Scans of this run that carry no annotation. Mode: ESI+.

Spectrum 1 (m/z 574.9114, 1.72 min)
M/Z	I
420.912	1.00
438.921	0.80
537.927	0.55
443.932	0.48
289.944	0.45
514.894	0.45
532.906	0.35
454.912	0.30
533.921	0.23
472.912	0.20
493.903	0.18
402.915	0.17
480.895	0.17
326.937	0.17
472.026	0.16
422.055	0.15
457.003	0.15
378.897	0.15
474.866	0.15
498.280	0.15
537.025	0.15
382.916	0.15

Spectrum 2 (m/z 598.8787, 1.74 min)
M/Z	I
556.872	1.00
538.876	0.78
476.957	0.74
462.884	0.69
444.875	0.66
540.861	0.49
485.903	0.45
542.885	0.42
561.889	0.42
558.877	0.41
440.926	0.34
562.896	0.34
581.912	0.34
522.871	0.33
426.871	0.31
480.919	0.28
520.861	0.28
308.993	0.27
579.917	0.27
373.921	0.27
332.889	0.26
541.872	0.25

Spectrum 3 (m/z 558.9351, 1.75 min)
M/Z	I
422.956	1.00
423.947	0.87
404.939	0.77
516.931	0.76
436.931	0.72
424.947	0.54
498.937	0.44
406.942	0.42
518.933	0.40
386.914	0.39
462.879	0.38
444.872	0.33
426.880	0.31
517.936	0.30
435.948	0.26
485.923	0.26
538.879	0.24
326.949	0.23
481.015	0.23
292.955	0.23
476.920	0.23
512.925	0.23

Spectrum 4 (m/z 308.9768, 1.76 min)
M/Z	I
136.976	1.00
154.985	0.23
290.006	0.19
266.974	0.17
117.081	0.16
133.030	0.16
137.974	0.15
196.051	0.14
272.001	0.13
263.919	0.12
287.015	0.12
287.074	0.12
138.981	0.12
278.990	0.11
115.058	0.11
277.166	0.11
275.194	0.10
293.179	0.10
299.892	0.10
283.128	0.08
298.044	0.08
291.167	0.07

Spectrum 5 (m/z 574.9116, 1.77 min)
M/Z	I
514.901	1.00
438.926	0.86
420.916	0.80
532.906	0.69
472.884	0.62
402.905	0.51
443.933	0.44
312.950	0.35
496.894	0.32
470.879	0.28
474.855	0.22
271.931	0.21
555.915	0.21
538.936	0.20
539.921	0.19
556.923	0.19
492.893	0.17
380.898	0.17
394.901	0.17
456.998	0.16
378.894	0.16
376.883	0.15

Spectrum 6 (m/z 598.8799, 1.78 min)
M/Z	I
556.877	1.00
462.887	0.95
476.960	0.81
350.007	0.56
444.880	0.56
540.868	0.56
538.867	0.50
560.926	0.47
558.874	0.46
458.943	0.46
470.903	0.33
308.980	0.32
565.867	0.31
442.943	0.30
481.950	0.26
522.996	0.26
542.878	0.26
522.868	0.26
310.964	0.25
271.981	0.24
596.049	0.24
293.984	0.24

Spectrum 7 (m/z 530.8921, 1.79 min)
M/Z	I
376.898	1.00
470.881	0.96
394.897	0.65
360.878	0.45
493.899	0.36
472.883	0.33
490.902	0.25
399.911	0.25
488.907	0.23
495.880	0.21
428.890	0.21
452.894	0.19
430.892	0.17
471.875	0.17
378.893	0.16
507.960	0.15
453.884	0.14
440.944	0.13
451.900	0.13
502.939	0.13
318.007	0.12
332.951	0.12

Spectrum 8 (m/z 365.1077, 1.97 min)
M/Z	I
365.107	1.00
127.069	0.14
305.142	0.04
113.041	0.04
90.081	0.03
324.054	0.03
122.058	0.03
286.960	0.03
317.919	0.03
131.126	0.03
349.213	0.03
91.045	0.03
136.055	0.03
345.233	0.03
106.082	0.02
266.077	0.02
185.033	0.02
260.140	0.02
346.969	0.02
125.910	0.01
112.064	0.01
273.113	0.01

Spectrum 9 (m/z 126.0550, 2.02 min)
M/Z	I
108.049	1.00
126.055	0.29
61.615	0.16

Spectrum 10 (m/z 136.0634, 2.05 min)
M/Z	I
66.121	1.00

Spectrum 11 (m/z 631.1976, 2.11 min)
M/Z	I
268.104	1.00
136.061	0.34
269.106	0.13
270.109	0.02

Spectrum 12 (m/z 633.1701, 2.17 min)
M/Z	I
268.102	1.00
136.060	0.32
269.109	0.14
137.061	0.03

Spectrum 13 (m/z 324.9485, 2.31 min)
M/Z	I
113.033	1.00
111.037	0.58
121.033	0.55
97.026	0.50
252.097	0.41
323.112	0.40
105.063	0.37
263.087	0.35
117.916	0.31
264.952	0.30
112.041	0.27
264.078	0.25
108.031	0.17
281.705	0.14
253.122	0.09
307.030	0.08
307.857	0.08
255.864	0.07
265.178	0.06

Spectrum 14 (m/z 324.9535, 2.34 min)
M/Z	I
96.041	1.00
120.073	0.96
119.050	0.58
132.036	0.55
306.079	0.48
110.057	0.46
155.090	0.46
123.046	0.42
112.038	0.41
108.039	0.40
125.071	0.38
309.105	0.36
113.055	0.35
309.214	0.35
279.112	0.22
121.033	0.21
136.070	0.15
192.985	0.12
155.927	0.11
283.850	0.09
259.901	0.08
278.226	0.07

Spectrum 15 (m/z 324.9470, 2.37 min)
M/Z	I
120.079	1.00
287.962	0.65
96.039	0.62
154.982	0.50
93.078	0.46
281.078	0.46
323.225	0.41
140.047	0.39
113.030	0.38
152.950	0.35
125.065	0.34
291.224	0.34
97.044	0.33
106.069	0.31
155.949	0.31
63.963	0.30
100.065	0.29
117.095	0.29
165.074	0.28
307.271	0.27
255.086	0.09
92.038	0.08

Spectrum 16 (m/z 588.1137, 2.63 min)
M/Z	I
268.105	1.00
453.056	0.65
457.076	0.54
340.037	0.47
588.119	0.43
322.023	0.37
498.077	0.26
393.037	0.23
262.001	0.23
394.037	0.22
363.052	0.19
136.068	0.18
458.086	0.17
341.023	0.17
339.029	0.16
455.079	0.12
424.042	0.11
277.995	0.11
303.018	0.11
315.063	0.11
456.089	0.10
291.007	0.09

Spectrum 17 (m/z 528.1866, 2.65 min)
M/Z	I
268.103	1.00
136.061	0.53
269.104	0.13
137.063	0.04

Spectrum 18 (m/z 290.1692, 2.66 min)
M/Z	I
288.187	1.00
290.169	0.51
98.057	0.37
288.080	0.28
273.153	0.28
109.047	0.23
124.039	0.23
110.090	0.21
120.957	0.20
275.175	0.18
111.050	0.18
106.035	0.17
126.087	0.17
243.030	0.17
121.066	0.17
270.187	0.13
271.206	0.13
286.957	0.13
135.145	0.12
277.308	0.07

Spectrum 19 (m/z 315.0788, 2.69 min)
M/Z	I
97.025	1.00
136.059	0.38
137.050	0.19
296.081	0.17
271.039	0.08
168.992	0.08
98.026	0.07
119.045	0.07
313.127	0.07
293.059	0.07
138.056	0.06
161.029	0.06
296.226	0.06
297.096	0.06
110.074	0.06
124.075	0.06
271.188	0.06
298.078	0.06
209.987	0.06
105.056	0.05
109.066	0.05
99.028	0.05

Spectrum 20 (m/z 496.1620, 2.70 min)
M/Z	I
268.103	1.00
136.060	0.67
269.105	0.13
137.061	0.07
270.104	0.03
119.031	0.02

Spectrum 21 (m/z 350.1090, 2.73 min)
M/Z	I
136.060	1.00
268.106	0.82
270.108	0.32
269.109	0.18
137.063	0.16
172.064	0.14
124.079	0.11
119.027	0.10
169.067	0.10
94.048	0.10
138.055	0.10
273.044	0.09
144.063	0.08
148.059	0.08
271.112	0.08
333.086	0.07
246.880	0.07
302.054	0.07
348.057	0.07
330.093	0.06
332.082	0.06
348.150	0.05

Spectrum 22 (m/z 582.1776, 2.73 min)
M/Z	I
268.102	1.00
136.061	0.32
269.103	0.19
97.024	0.13
315.080	0.08
138.051	0.03
337.031	0.02
98.025	0.02
326.088	0.02
440.042	0.02
390.976	0.02

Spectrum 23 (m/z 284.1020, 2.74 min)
M/Z	I
284.103	1.00
110.054	0.78
135.026	0.74
113.030	0.48
152.051	0.47
108.033	0.46
259.073	0.41
126.958	0.32
128.066	0.31
197.851	0.28
166.053	0.25
113.101	0.16
108.120	0.14
153.039	0.09

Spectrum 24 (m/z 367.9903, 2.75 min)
M/Z	I
121.055	1.00
122.051	0.62
291.229	0.45
108.061	0.45
129.053	0.34
327.111	0.29
184.997	0.29
351.053	0.29
366.127	0.29
175.946	0.27
111.090	0.27
308.994	0.27
349.128	0.27
291.054	0.26
100.914	0.25
115.983	0.25
349.035	0.25
137.057	0.25
139.045	0.24
261.112	0.24
310.971	0.24
136.067	0.22

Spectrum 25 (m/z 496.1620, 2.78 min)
M/Z	I
136.061	1.00
268.103	0.95
269.103	0.13
137.063	0.07
270.109	0.02

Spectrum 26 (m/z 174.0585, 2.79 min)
M/Z	I
103.054	1.00
102.049	0.69
94.063	0.28
130.054	0.20
101.048	0.20
104.043	0.20
146.056	0.20
156.067	0.20
128.064	0.16
105.969	0.14
118.988	0.10
120.010	0.08
118.909	0.07

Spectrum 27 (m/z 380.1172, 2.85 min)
M/Z	I
362.114	1.00
261.037	0.96
265.056	0.79
332.150	0.78
278.964	0.74
300.109	0.72
107.064	0.71
157.988	0.71
95.012	0.68
127.077	0.68
284.037	0.65
119.047	0.63
250.091	0.57
378.121	0.57
364.317	0.56
151.102	0.54
174.074	0.54
248.094	0.54
298.049	0.50
113.960	0.47
300.968	0.47
109.105	0.44

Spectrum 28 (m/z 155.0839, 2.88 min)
M/Z	I
127.082	1.00
79.015	0.45
98.057	0.42
99.091	0.33
113.965	0.30
138.051	0.16

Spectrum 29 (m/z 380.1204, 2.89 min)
M/Z	I
248.079	1.00
174.084	0.52
312.038	0.45
261.002	0.42
112.037	0.40
303.000	0.40
363.038	0.40
293.993	0.38
361.006	0.37
366.161	0.35
363.289	0.32
273.170	0.32
107.048	0.31
335.077	0.30
336.122	0.30
114.092	0.29
338.976	0.28
361.184	0.28
302.046	0.27
354.896	0.27
346.018	0.25
285.039	0.24

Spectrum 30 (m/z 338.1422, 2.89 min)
M/Z	I
338.147	1.00
136.059	0.33
121.040	0.19
155.096	0.19
263.099	0.19
336.141	0.19
197.969	0.18
296.996	0.17
130.052	0.16
150.977	0.15
204.098	0.14
278.955	0.14
277.114	0.14
176.027	0.13
262.828	0.13
103.051	0.13
119.039	0.13
131.076	0.13
304.083	0.13
261.099	0.12
320.038	0.10
259.231	0.10

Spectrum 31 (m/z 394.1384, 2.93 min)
M/Z	I
262.093	1.00
263.094	0.16
317.133	0.13
264.092	0.12
281.134	0.10
133.021	0.08
186.105	0.08
274.021	0.08
320.087	0.08
328.093	0.08
136.047	0.08
125.067	0.07
265.056	0.07
334.031	0.07
122.104	0.07
174.052	0.07
268.030	0.07
295.133	0.07
365.128	0.07
113.035	0.07
164.125	0.07
343.082	0.07

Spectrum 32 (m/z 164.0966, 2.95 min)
M/Z	I
105.068	1.00
106.078	0.35
86.056	0.34
107.033	0.27
117.997	0.27
122.080	0.26
104.047	0.17
92.968	0.13

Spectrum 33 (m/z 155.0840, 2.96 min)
M/Z	I
127.087	1.00
110.069	0.38
121.125	0.34
93.045	0.27
96.043	0.20

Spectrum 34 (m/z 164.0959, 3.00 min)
M/Z	I
105.076	1.00
121.052	0.79
86.057	0.30
147.061	0.28
120.042	0.28
162.064	0.24
106.090	0.20
107.044	0.16
123.870	0.12

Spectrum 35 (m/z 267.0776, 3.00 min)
M/Z	I
136.061	1.00
119.034	0.38
94.035	0.08
137.043	0.06
124.092	0.06
109.064	0.06
265.143	0.05
113.034	0.05
97.075	0.04
152.052	0.04
107.088	0.03
140.003	0.03
114.044	0.03
123.088	0.03
250.105	0.02

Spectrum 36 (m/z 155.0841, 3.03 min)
M/Z	I
127.080	1.00
99.084	0.71
98.054	0.48
110.058	0.40
100.089	0.34
96.062	0.31
155.086	0.17

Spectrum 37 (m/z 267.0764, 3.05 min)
M/Z	I
136.062	1.00
119.034	0.27
137.061	0.09
95.038	0.05
129.068	0.04
154.058	0.04
96.044	0.04
94.032	0.04
113.065	0.04
117.047	0.04
134.045	0.03
121.057	0.03
143.972	0.03
109.065	0.03
111.034	0.02
154.977	0.02
250.902	0.02

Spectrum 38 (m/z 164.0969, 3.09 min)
M/Z	I
121.043	1.00
120.039	0.96
105.068	0.91
122.056	0.43
107.050	0.36
93.024	0.34
104.056	0.34
109.021	0.34
149.072	0.34
96.049	0.31
65.002	0.28
121.992	0.27
123.062	0.26
108.045	0.25
145.080	0.25
119.031	0.18
127.915	0.09
105.990	0.04

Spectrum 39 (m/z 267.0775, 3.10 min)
M/Z	I
136.063	1.00
137.044	0.19
119.037	0.17
109.046	0.13
106.039	0.08
94.032	0.07
103.899	0.07
98.072	0.06
122.066	0.05
95.063	0.05
101.017	0.04
120.025	0.04
155.083	0.04
153.932	0.04
111.048	0.04
203.081	0.04
91.052	0.04
117.058	0.04
97.119	0.03
187.964	0.03

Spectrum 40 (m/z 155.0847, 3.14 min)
M/Z	I
127.083	1.00
155.083	0.79
99.088	0.73
98.056	0.64
85.039	0.36
128.086	0.20
100.071	0.15
119.138	0.09
122.905	0.07
129.916	0.06

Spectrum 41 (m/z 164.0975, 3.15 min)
M/Z	I
105.064	1.00
121.046	0.37
93.028	0.31
119.032	0.31
120.043	0.28
152.029	0.24
106.075	0.23
104.058	0.22
96.050	0.21
117.065	0.20
107.045	0.20
123.073	0.20
122.054	0.19
95.060	0.15
108.039	0.14
147.101	0.11
146.049	0.08
111.884	0.06

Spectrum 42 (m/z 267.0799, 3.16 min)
M/Z	I
136.060	1.00
119.032	0.68
137.102	0.13
127.105	0.12
107.045	0.08
98.063	0.08
100.042	0.08
167.037	0.08
94.056	0.07
95.063	0.07
113.088	0.07
178.048	0.06
109.068	0.06
95.003	0.06
265.082	0.04

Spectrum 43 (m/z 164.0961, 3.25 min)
M/Z	I
94.035	1.00
105.066	0.54
120.037	0.47
86.061	0.31
93.028	0.29
123.060	0.29
164.093	0.26
107.022	0.25
121.045	0.25
95.054	0.23
122.059	0.23
138.085	0.20
119.029	0.19
96.047	0.19
106.095	0.18
148.075	0.18
108.022	0.15
105.143	0.06

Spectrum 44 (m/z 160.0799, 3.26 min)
M/Z	I
130.063	1.00
115.060	0.72
102.042	0.54
103.052	0.40
116.058	0.32
90.037	0.31
89.037	0.26
117.079	0.24
142.062	0.23
114.048	0.22
128.051	0.22
132.074	0.20
104.043	0.19
129.041	0.19
143.067	0.18
131.068	0.17
101.034	0.17
118.089	0.13
132.906	0.06

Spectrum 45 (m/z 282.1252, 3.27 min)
M/Z	I
150.072	1.00
136.065	0.98
128.054	0.36
133.043	0.33
107.073	0.32
94.025	0.30
121.090	0.30
104.067	0.30
119.024	0.29
108.035	0.27
137.050	0.27
280.095	0.25
264.093	0.18
265.203	0.18
106.072	0.14
110.929	0.08

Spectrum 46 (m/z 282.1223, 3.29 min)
M/Z	I
136.060	1.00
282.123	0.71
107.048	0.64
106.035	0.58
125.057	0.32
108.034	0.30
109.060	0.30
120.049	0.30
101.050	0.27
264.079	0.27
95.088	0.27
123.068	0.27
119.039	0.25
147.060	0.25
130.067	0.23
133.085	0.23
94.042	0.23
96.052	0.21
266.105	0.20
262.081	0.18

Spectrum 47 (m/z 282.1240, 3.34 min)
M/Z	I
150.077	1.00
108.039	0.66
136.065	0.53
123.061	0.43
94.038	0.40
133.050	0.39
135.051	0.32
128.055	0.28
137.063	0.27
157.127	0.24
121.048	0.23
138.039	0.22
280.153	0.21
106.063	0.20
119.035	0.20
152.060	0.19
153.958	0.15
110.056	0.11
117.961	0.08
267.052	0.08
118.053	0.07
130.061	0.06

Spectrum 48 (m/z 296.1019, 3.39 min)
M/Z	I
136.064	1.00
296.101	0.61
278.125	0.30
144.062	0.28
100.070	0.28
108.053	0.23
217.106	0.22
276.122	0.22
152.066	0.19
256.100	0.19
268.772	0.11
278.897	0.11
121.065	0.08
262.118	0.08
292.679	0.05
107.040	0.04

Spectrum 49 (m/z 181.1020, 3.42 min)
M/Z	I
121.062	1.00
97.966	0.60
120.101	0.38
136.143	0.38
153.150	0.36
95.080	0.33
125.072	0.30
109.123	0.27
101.021	0.26
165.082	0.26
110.071	0.24
91.047	0.18
159.959	0.17

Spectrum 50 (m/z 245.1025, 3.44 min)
M/Z	I
125.068	1.00
181.099	0.23
98.055	0.10
127.048	0.09
126.065	0.05
106.064	0.04
110.042	0.03
103.050	0.03
153.096	0.03
111.053	0.03
182.110	0.03
107.059	0.02
97.073	0.02
99.038	0.02
124.061	0.02
105.064	0.02

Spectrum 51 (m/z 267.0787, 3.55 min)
M/Z	I
136.059	1.00
107.086	0.47
124.070	0.31
119.043	0.31
101.046	0.27
108.049	0.23
109.075	0.22
96.080	0.20
145.086	0.20
137.039	0.12
138.012	0.08

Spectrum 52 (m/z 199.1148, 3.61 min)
M/Z	I
153.096	1.00
125.070	0.93
107.058	0.68
135.088	0.58
98.058	0.51
181.096	0.43
97.023	0.33
146.956	0.32
96.036	0.32
115.050	0.32
138.064	0.32
120.040	0.28
100.071	0.26
95.046	0.26
157.085	0.26
114.962	0.25
152.035	0.24
91.046	0.23
109.073	0.20
143.100	0.20
126.058	0.17
92.056	0.16

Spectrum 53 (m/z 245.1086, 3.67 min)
M/Z	I
125.069	1.00
181.094	0.35
98.056	0.16
127.048	0.14
126.071	0.06
110.023	0.05
109.069	0.05
182.093	0.04
108.074	0.03
153.094	0.03
113.028	0.02
97.066	0.02

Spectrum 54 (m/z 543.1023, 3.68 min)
M/Z	I
543.097	1.00
317.023	0.34
267.074	0.32
296.104	0.31
299.108	0.31
297.131	0.26
300.094	0.24
298.111	0.23
125.066	0.17
301.097	0.15
442.060	0.14
340.044	0.14
541.123	0.13
294.075	0.13
136.058	0.13
268.092	0.13
426.059	0.13
479.115	0.13
302.096	0.12
205.824	0.09
278.089	0.09
425.070	0.08

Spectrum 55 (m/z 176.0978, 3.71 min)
M/Z	I
104.045	1.00
130.059	0.64
140.080	0.50
129.955	0.38
121.064	0.37
100.072	0.28
107.092	0.27
91.023	0.26
118.073	0.25
136.048	0.25
103.048	0.20
116.047	0.12
95.072	0.09
123.065	0.04

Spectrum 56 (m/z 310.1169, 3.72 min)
M/Z	I
136.070	1.00
265.144	0.68
269.013	0.63
107.051	0.49
94.061	0.46
308.138	0.46
120.052	0.42
275.217	0.40
305.076	0.39
279.096	0.34
149.075	0.33
290.093	0.33
293.158	0.33
87.023	0.32
159.995	0.31
178.092	0.29
291.093	0.29
268.003	0.28
137.054	0.27
264.163	0.26
95.947	0.24
200.837	0.24

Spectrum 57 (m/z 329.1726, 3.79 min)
M/Z	I
327.152	1.00
127.057	0.24
281.149	0.22
109.070	0.20
113.036	0.19
123.090	0.18
152.988	0.18
311.150	0.18
91.051	0.17
300.050	0.17
108.033	0.16
92.046	0.16
111.048	0.16
310.193	0.16
327.268	0.16
286.040	0.16
268.056	0.15
312.235	0.14
293.104	0.14
266.144	0.12
284.192	0.12
139.120	0.12

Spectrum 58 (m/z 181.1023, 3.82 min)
M/Z	I
102.076	1.00
100.072	0.99
134.065	0.49
101.066	0.46
105.066	0.44
108.042	0.41
153.150	0.41
125.066	0.39
128.102	0.39
122.003	0.37
93.040	0.36
109.067	0.35
94.067	0.33
136.096	0.21
124.990	0.17
103.048	0.11
138.015	0.11

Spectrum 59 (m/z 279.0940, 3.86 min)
M/Z	I
261.091	1.00
123.077	0.74
121.038	0.66
263.094	0.55
91.067	0.51
119.057	0.48
105.062	0.46
116.064	0.46
277.097	0.43
104.043	0.41
107.043	0.36
124.078	0.35
130.065	0.30
98.055	0.26
115.104	0.26
260.969	0.18
231.780	0.16

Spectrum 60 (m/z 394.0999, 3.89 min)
M/Z	I
262.059	1.00
119.032	0.51
136.064	0.16
97.022	0.14
154.028	0.13
359.083	0.13
309.068	0.13
330.099	0.12
394.105	0.12
101.079	0.11
264.050	0.11
296.084	0.11
332.131	0.11
265.059	0.11
288.006	0.10
293.107	0.10
312.090	0.09
388.106	0.09
91.045	0.09
125.065	0.09
263.121	0.09
326.117	0.09

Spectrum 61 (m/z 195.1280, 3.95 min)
M/Z	I
98.051	1.00
91.048	0.64
125.055	0.47
122.068	0.37
117.056	0.31
136.047	0.31
112.035	0.28
124.115	0.28
96.051	0.26
99.073	0.22
148.065	0.21
108.072	0.17
131.054	0.14
124.895	0.12
113.025	0.11
135.976	0.09
123.135	0.03

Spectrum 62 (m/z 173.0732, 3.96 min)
M/Z	I
102.044	1.00
104.053	0.35
103.064	0.30
117.059	0.22
129.050	0.22
112.019	0.17
119.036	0.14
126.044	0.11
105.949	0.08
100.020	0.06

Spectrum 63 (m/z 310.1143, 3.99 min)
M/Z	I
136.067	1.00
100.073	0.78
119.032	0.34
310.112	0.29
292.085	0.11
293.153	0.11
138.014	0.10
247.106	0.09
125.063	0.09
293.072	0.08
107.057	0.08
108.075	0.08
109.094	0.08
308.123	0.08
110.056	0.08
265.063	0.08
113.032	0.07
126.035	0.07
295.062	0.07
304.084	0.07
272.034	0.06
121.086	0.06

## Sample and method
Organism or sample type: Streptomyces
Mass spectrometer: GCT
Study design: Streptomyces isolates were obtained from marine sponges around an island and profiled by mass spectrometry. The runs are four different isolates without replicates or a designed comparison.
Sample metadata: setting: marine sponge-associated; material: bacterial culture isolated from marine sponge
Study: Streptomyces from around Sabang island
